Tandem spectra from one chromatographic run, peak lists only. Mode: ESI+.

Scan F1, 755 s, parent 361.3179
90.991 (23)
100.124 (21)
107.105 (18)
128.971 (18)
141.971 (24)
147.116 (26)
157.108 (26)
158.989 (100)
161.042 (20)
191.010 (20)
205.215 (19)
207.132 (20)
225.191 (19)
226.989 (26)
247.142 (24)
248.182 (21)
249.227 (24)
252.136 (26)
261.069 (18)
291.208 (26)
291.275 (19)
305.259 (40)
313.255 (48)
315.254 (24)
342.358 (20)
359.266 (36)
359.315 (26)
359.438 (19)

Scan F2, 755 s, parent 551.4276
109.129 (45)
123.063 (46)
123.136 (43)
165.188 (43)
209.068 (41)
219.180 (40)
254.191 (42)
256.305 (92)
257.306 (43)
267.161 (57)
284.341 (59)
293.154 (43)
293.273 (44)
307.157 (45)
317.222 (42)
319.236 (50)
333.224 (42)
377.319 (47)
421.287 (45)
437.282 (45)
489.387 (44)
492.730 (52)
494.650 (42)
548.687 (42)
548.702 (60)
548.972 (42)
549.441 (100)
549.499 (64)

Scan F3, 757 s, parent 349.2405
149.048 (42)
179.096 (31)
181.116 (23)
182.146 (29)
183.821 (36)
192.210 (30)
195.088 (27)
207.134 (30)
213.048 (34)
218.101 (26)
221.157 (27)
223.136 (32)
245.188 (24)
251.108 (26)
259.177 (24)
263.211 (36)
265.175 (26)
287.212 (23)
289.192 (39)
291.203 (33)
293.176 (30)
293.223 (30)
332.241 (27)
347.230 (27)
347.259 (86)
347.317 (54)
347.361 (24)
349.245 (100)

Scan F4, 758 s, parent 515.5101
106.968 (41)
158.986 (41)
175.059 (43)
175.980 (41)
179.144 (47)
197.109 (100)
216.953 (44)
221.190 (42)
241.082 (41)
246.159 (42)
251.168 (97)
259.164 (42)
289.293 (44)
299.942 (41)
333.363 (41)
376.359 (42)
427.430 (45)
429.345 (42)
429.414 (45)
438.354 (42)
447.415 (43)
449.354 (63)
469.356 (41)
473.470 (50)
500.459 (41)
513.348 (45)
513.412 (46)
513.471 (77)

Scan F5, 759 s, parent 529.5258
123.064 (53)
126.116 (38)
135.079 (43)
138.160 (48)
237.183 (39)
243.975 (38)
264.277 (47)
277.306 (40)
291.279 (38)
305.228 (39)
317.198 (42)
319.247 (39)
328.247 (49)
331.305 (43)
333.224 (45)
349.232 (38)
373.298 (40)
416.106 (38)
417.341 (38)
431.460 (62)
453.328 (39)
471.419 (46)
513.478 (44)
526.679 (58)
527.386 (58)
527.421 (91)
527.531 (100)
527.894 (46)

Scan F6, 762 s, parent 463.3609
107.101 (29)
111.023 (29)
123.061 (28)
139.139 (29)
156.106 (40)
165.073 (29)
187.854 (29)
197.113 (31)
199.155 (35)
214.263 (28)
228.988 (29)
239.291 (30)
251.131 (34)
263.209 (31)
265.222 (32)
292.241 (34)
307.167 (34)
337.210 (33)
339.260 (34)
358.250 (31)
374.302 (30)
391.316 (30)
418.353 (41)
431.358 (29)
443.429 (31)
461.358 (84)
461.407 (100)
461.443 (69)

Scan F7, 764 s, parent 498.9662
95.106 (11)
123.064 (12)
137.156 (12)
156.985 (11)
158.990 (100)
183.093 (10)
190.130 (9)
226.992 (86)
228.002 (12)
228.987 (12)
281.139 (10)
301.186 (11)
321.255 (10)
339.209 (9)
345.251 (12)
353.335 (11)
373.253 (10)
401.385 (10)
435.341 (9)
455.559 (9)
457.413 (11)
463.324 (12)
481.402 (10)
495.651 (18)
496.419 (19)
497.421 (14)

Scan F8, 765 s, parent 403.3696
109.120 (30)
135.025 (35)
137.087 (31)
159.147 (28)
163.180 (32)
193.114 (33)
221.155 (35)
239.919 (43)
252.173 (39)
255.207 (28)
259.204 (31)
261.230 (29)
293.194 (43)
293.221 (30)
301.286 (29)
317.268 (30)
319.210 (34)
319.281 (29)
331.268 (100)
333.234 (32)
336.260 (40)
340.302 (31)
341.316 (36)
343.246 (36)
347.292 (48)
359.271 (35)
400.384 (32)
401.371 (49)

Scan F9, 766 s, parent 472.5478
95.100 (28)
116.072 (54)
150.093 (28)
172.142 (100)
185.781 (41)
192.107 (28)
207.110 (32)
209.192 (31)
219.139 (39)
227.233 (28)
241.152 (32)
265.148 (28)
265.297 (28)
267.171 (32)
345.227 (51)
360.277 (28)
363.261 (28)
385.164 (34)
385.269 (27)
398.000 (28)
403.368 (35)
414.318 (30)
415.352 (30)
415.423 (45)
417.404 (50)
439.347 (30)
469.444 (28)
470.351 (30)

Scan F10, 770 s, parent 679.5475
121.128 (36)
125.127 (36)
137.076 (40)
165.112 (36)
165.152 (40)
173.083 (35)
226.986 (100)
236.171 (40)
250.262 (36)
251.169 (43)
271.022 (73)
275.174 (38)
294.040 (41)
295.267 (36)
320.930 (39)
325.385 (37)
333.256 (36)
341.076 (38)
447.425 (36)
461.295 (37)
462.369 (44)
467.377 (40)
496.367 (40)
607.494 (49)
663.566 (36)
664.618 (54)
676.886 (39)
677.553 (55)

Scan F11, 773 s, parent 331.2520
123.061 (96)
123.103 (73)
130.008 (100)
132.102 (58)
137.898 (47)
141.111 (85)
145.047 (73)
171.065 (45)
171.136 (73)
177.013 (44)
184.143 (53)
196.139 (55)
215.156 (67)
243.134 (93)
245.196 (42)
252.807 (80)
263.174 (73)
283.200 (56)
288.112 (76)
292.844 (87)
295.784 (64)
303.332 (67)
312.314 (65)
313.229 (55)
318.227 (49)
328.366 (47)
329.230 (60)
329.262 (95)

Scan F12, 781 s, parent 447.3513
107.980 (11)
119.104 (10)
173.049 (10)
193.117 (9)
206.113 (11)
207.083 (10)
223.123 (10)
242.974 (11)
251.123 (11)
277.183 (14)
310.214 (10)
319.236 (10)
319.293 (9)
344.316 (10)
352.774 (10)
360.277 (11)
377.319 (10)
379.276 (12)
385.275 (13)
407.247 (10)
429.320 (11)
444.411 (14)
445.082 (10)
445.266 (12)
445.278 (11)
445.338 (18)
445.395 (30)
447.353 (100)

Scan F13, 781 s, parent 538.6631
123.141 (10)
126.125 (10)
127.164 (9)
156.172 (9)
193.114 (12)
203.061 (9)
226.980 (18)
237.138 (9)
254.319 (9)
256.297 (17)
268.324 (9)
282.354 (11)
284.334 (22)
285.342 (10)
286.347 (10)
382.311 (9)
405.305 (9)
408.831 (14)
425.273 (10)
444.884 (10)
445.439 (9)
495.333 (9)
507.344 (11)
519.349 (9)
520.650 (14)
535.686 (14)
536.686 (42)
538.667 (100)

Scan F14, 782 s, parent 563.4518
75.877 (7)
126.035 (7)
153.072 (6)
158.983 (62)
222.838 (7)
226.981 (100)
227.984 (6)
254.314 (7)
261.179 (10)
267.262 (7)
271.312 (7)
284.331 (11)
290.199 (7)
301.258 (6)
320.388 (6)
328.115 (7)
328.898 (7)
348.264 (7)
369.219 (6)
369.364 (6)
427.371 (7)
491.411 (7)
560.442 (8)
561.406 (10)
561.432 (11)
561.520 (9)
561.591 (7)
563.451 (43)

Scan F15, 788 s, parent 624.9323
100.071 (14)
158.986 (25)
174.123 (11)
182.072 (12)
185.139 (11)
216.954 (57)
226.982 (100)
227.986 (10)
228.985 (10)
271.013 (14)
298.968 (12)
309.144 (12)
311.339 (10)
339.215 (15)
357.164 (10)
362.984 (18)
429.386 (11)
430.971 (10)
460.416 (12)
469.420 (10)
474.353 (10)
487.083 (10)
513.558 (11)
530.609 (11)
569.583 (11)
590.972 (15)
621.515 (22)
623.405 (13)

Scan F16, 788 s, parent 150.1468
81.051 (3)
91.065 (34)
94.079 (34)
104.071 (21)
119.074 (8)
120.098 (54)
121.107 (40)
133.089 (23)
134.116 (66)
134.988 (34)
135.123 (100)
139.077 (29)
150.150 (32)

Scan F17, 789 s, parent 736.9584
90.988 (8)
158.985 (12)
175.138 (10)
223.135 (10)
226.987 (100)
230.278 (8)
231.136 (8)
235.166 (9)
293.209 (8)
294.985 (19)
338.374 (8)
362.983 (34)
364.023 (8)
365.018 (8)
430.984 (48)
431.078 (8)
431.413 (8)
438.357 (10)
496.396 (8)
498.978 (26)
528.272 (8)
531.837 (10)
532.315 (8)
566.980 (28)
634.972 (14)
673.401 (10)
702.975 (26)
733.679 (11)

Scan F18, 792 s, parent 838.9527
90.994 (8)
157.970 (8)
158.984 (26)
173.193 (8)
226.982 (64)
227.990 (8)
246.177 (8)
288.965 (8)
294.979 (13)
317.244 (8)
333.252 (8)
333.330 (14)
335.194 (9)
335.226 (10)
335.271 (27)
351.251 (8)
362.975 (76)
371.220 (8)
420.942 (8)
430.975 (100)
431.977 (20)
498.972 (30)
566.966 (18)
567.957 (8)
571.087 (8)
579.212 (8)
604.414 (13)
639.441 (11)

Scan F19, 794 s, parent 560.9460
84.942 (24)
158.986 (27)
177.109 (21)
193.110 (21)
207.128 (25)
220.965 (94)
221.103 (28)
226.984 (46)
231.923 (18)
233.216 (18)
288.960 (100)
305.220 (20)
320.078 (21)
333.266 (21)
349.230 (18)
350.943 (22)
350.991 (25)
362.935 (23)
376.892 (19)
378.253 (20)
419.328 (18)
421.928 (23)
427.297 (19)
436.858 (24)
476.401 (20)
491.397 (24)
495.052 (19)
539.077 (23)

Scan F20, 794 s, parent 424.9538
63.014 (16)
152.170 (19)
153.087 (17)
159.120 (16)
180.102 (15)
214.949 (29)
220.961 (100)
221.184 (16)
222.977 (25)
226.981 (16)
232.954 (31)
237.138 (17)
250.199 (15)
261.060 (19)
268.969 (17)
288.963 (62)
298.951 (16)
306.982 (16)
311.216 (17)
319.305 (17)
344.917 (17)
348.899 (16)
357.201 (18)
359.213 (16)
362.909 (17)
363.162 (17)
378.262 (17)
389.182 (16)

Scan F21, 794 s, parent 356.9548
82.000 (26)
90.990 (36)
132.120 (17)
169.109 (16)
169.931 (18)
172.065 (16)
214.941 (18)
220.963 (100)
221.171 (22)
232.960 (19)
237.933 (18)
238.971 (17)
245.193 (24)
249.108 (19)
272.929 (18)
273.095 (17)
273.793 (20)
274.290 (19)
278.702 (20)
287.233 (18)
300.801 (26)
301.310 (23)
303.806 (19)
309.801 (36)
311.803 (19)
311.929 (21)
316.300 (24)
324.372 (19)

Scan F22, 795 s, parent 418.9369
123.096 (45)
158.947 (48)
161.079 (48)
166.084 (48)
186.946 (53)
200.964 (45)
214.944 (83)
217.076 (55)
220.965 (100)
221.113 (47)
223.129 (51)
232.956 (69)
247.135 (50)
248.935 (47)
272.878 (57)
273.177 (47)
285.892 (61)
289.244 (61)
295.855 (53)
301.261 (48)
305.254 (53)
312.837 (45)
318.950 (50)
335.234 (51)
345.657 (48)
375.274 (51)
417.251 (85)
417.357 (50)

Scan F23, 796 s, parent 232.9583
96.936 (17)
101.020 (20)
104.910 (17)
112.936 (47)
114.002 (14)
115.069 (18)
116.939 (6)
119.092 (5)
125.984 (15)
130.947 (15)
134.963 (21)
138.114 (17)
140.937 (16)
142.932 (17)
157.907 (19)
158.949 (100)
162.939 (12)
174.086 (16)
176.962 (18)
178.963 (22)
182.990 (18)
186.953 (15)
204.936 (19)
211.001 (21)
212.943 (17)
231.187 (5)

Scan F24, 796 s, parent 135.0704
107.082 (45)
120.097 (100)
121.105 (69)
131.077 (23)

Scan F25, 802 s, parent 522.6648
181.148 (22)
206.040 (19)
215.153 (14)
222.107 (14)
223.177 (18)
233.170 (17)
237.141 (25)
251.127 (18)
268.196 (17)
289.213 (20)
291.159 (15)
291.224 (19)
293.211 (16)
295.188 (19)
309.221 (15)
339.871 (25)
342.975 (16)
345.298 (17)
384.835 (22)
386.849 (14)
404.858 (17)
420.274 (14)
425.066 (19)
426.873 (21)
449.415 (21)
449.884 (16)
475.263 (15)
522.668 (100)

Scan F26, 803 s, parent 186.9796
56.992 (50)
98.976 (38)
100.945 (41)
100.970 (75)
103.968 (34)
105.053 (41)
110.056 (54)
114.967 (56)
115.981 (36)
116.947 (35)
116.966 (65)
116.989 (93)
118.955 (34)
118.982 (39)
120.043 (47)
120.985 (33)
126.981 (100)
127.009 (39)
128.952 (34)
130.971 (39)
134.956 (33)
141.975 (35)
147.043 (36)
150.976 (34)
169.096 (43)
172.062 (36)
175.943 (33)
184.988 (35)

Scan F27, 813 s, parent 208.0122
44.904 (47)
104.977 (36)
115.003 (47)
116.954 (47)
117.974 (45)
118.960 (32)
118.982 (37)
120.968 (100)
123.977 (55)
126.982 (60)
130.956 (28)
138.983 (83)
156.995 (61)
160.928 (18)
166.962 (19)
172.909 (33)
175.007 (46)
183.003 (45)
184.999 (33)
192.889 (16)
192.977 (58)

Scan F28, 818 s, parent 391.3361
89.093 (16)
111.052 (28)
124.065 (17)
149.043 (100)
198.926 (17)
209.201 (26)
220.893 (19)
222.933 (18)
227.077 (25)
229.154 (22)
238.925 (14)
240.781 (12)
243.016 (29)
247.223 (15)
250.939 (5)
251.163 (23)
251.302 (8)
262.996 (12)
264.907 (26)
265.935 (23)
282.931 (23)
305.206 (21)
338.955 (24)
352.855 (22)
389.295 (31)

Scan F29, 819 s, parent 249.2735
98.117 (53)
127.993 (57)
130.022 (43)
131.108 (65)
133.025 (30)
134.093 (55)
135.069 (100)
136.069 (69)
136.087 (46)
140.167 (55)
164.920 (62)
164.946 (43)
165.940 (33)
172.964 (36)
175.131 (31)
184.999 (38)
185.948 (33)
186.937 (34)
190.953 (32)
191.945 (24)
194.943 (37)
202.049 (48)
204.968 (53)
205.107 (44)
205.923 (38)
208.969 (63)
218.200 (34)
220.920 (51)

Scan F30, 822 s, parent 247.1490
70.105 (37)
109.077 (40)
116.954 (31)
121.939 (54)
135.070 (100)
135.087 (42)
137.038 (37)
142.997 (53)
143.016 (41)
156.998 (48)
160.925 (50)
161.115 (38)
167.936 (36)
168.949 (42)
168.998 (57)
171.014 (68)
177.931 (27)
179.083 (42)
181.915 (44)
182.006 (59)
185.953 (39)
188.931 (36)
192.939 (60)
195.933 (46)
206.135 (41)
217.980 (42)
227.086 (47)
235.987 (42)

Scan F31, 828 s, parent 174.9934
91.993 (46)
92.910 (33)
110.985 (38)
113.979 (52)
118.925 (53)
128.955 (38)
132.104 (49)
136.996 (42)
138.966 (100)
150.976 (50)
154.957 (64)
156.980 (40)
157.989 (39)

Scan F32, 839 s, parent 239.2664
101.963 (27)
132.920 (41)
136.940 (100)
140.978 (41)
154.927 (46)
154.954 (44)
155.947 (35)
162.951 (45)
172.962 (34)
178.944 (26)
192.900 (36)
194.932 (42)
227.894 (51)

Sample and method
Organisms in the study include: Acropora, Porites
MS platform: maXis
Sample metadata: transect sample: E; material: coral or algae tissue disc; method: maXis qTOF positive mode; setting: Starbuck island; extract: 70% methanol
Study: Southern Line Islands Coral Interactions metabolome
